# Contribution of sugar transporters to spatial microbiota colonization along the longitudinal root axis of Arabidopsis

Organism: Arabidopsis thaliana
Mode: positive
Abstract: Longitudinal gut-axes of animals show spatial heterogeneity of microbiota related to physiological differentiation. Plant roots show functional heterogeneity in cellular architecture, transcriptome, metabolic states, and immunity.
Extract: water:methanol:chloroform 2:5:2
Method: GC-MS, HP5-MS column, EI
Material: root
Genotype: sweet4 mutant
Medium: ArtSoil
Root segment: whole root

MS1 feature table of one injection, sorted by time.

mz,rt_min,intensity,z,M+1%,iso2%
68.0,21.19,1.7e3,-,-,-
118.0,21.19,1.6e3,-,-,-
167.0,21.19,1.5e3,-,-,-
198.0,21.19,1.3e3,-,-,-
140.1,21.19,1.3e3,-,-,-
99.0,21.20,3.5e3,-,-,-
266.2,21.20,2.8e3,-,-,-
325.2,21.20,2.7e3,-,-,-
356.2,21.20,1.6e3,-,-,-
230.1,21.20,1.5e3,-,-,-
114.0,21.20,1.3e3,-,-,-
125.0,21.20,2.6e3,-,-,-
132.0,21.21,6.2e3,-,-,-
67.0,21.21,3.7e3,-,-,-
111.1,21.21,1.1e4,-,-,-
185.1,21.21,7.7e3,-,-,-
156.1,21.21,4.1e3,-,-,-
395.3,21.21,2.3e3,1,25,-
414.3,21.21,2.0e3,-,-,-
186.1,21.21,1.9e3,-,-,-
324.2,21.21,3.2e3,-,-,-
324.1,21.35,1.9e3,-,-,-
119.0,21.39,8.2e3,-,-,-
219.1,21.39,5.3e3,-,-,-
361.2,21.39,5.2e3,-,-,-
105.0,21.39,5.2e3,-,-,-
91.0,21.39,4.2e3,-,-,-
259.1,21.39,3.3e3,1,21,15
231.1,21.39,3.2e3,-,-,-
157.0,21.39,3.1e3,-,-,-
357.1,21.39,3.0e3,1,26,-
93.0,21.39,2.8e3,-,-,-
190.0,21.39,1.8e3,-,-,-
232.0,21.39,1.6e3,-,-,-
102.0,21.39,1.5e3,-,-,-
287.1,21.39,1.3e3,-,-,-
179.0,21.40,1.1e4,1,16,-
218.1,21.40,1.1e4,-,-,-
331.1,21.40,8.4e3,1,34,28
137.1,21.40,6.9e3,-,-,-
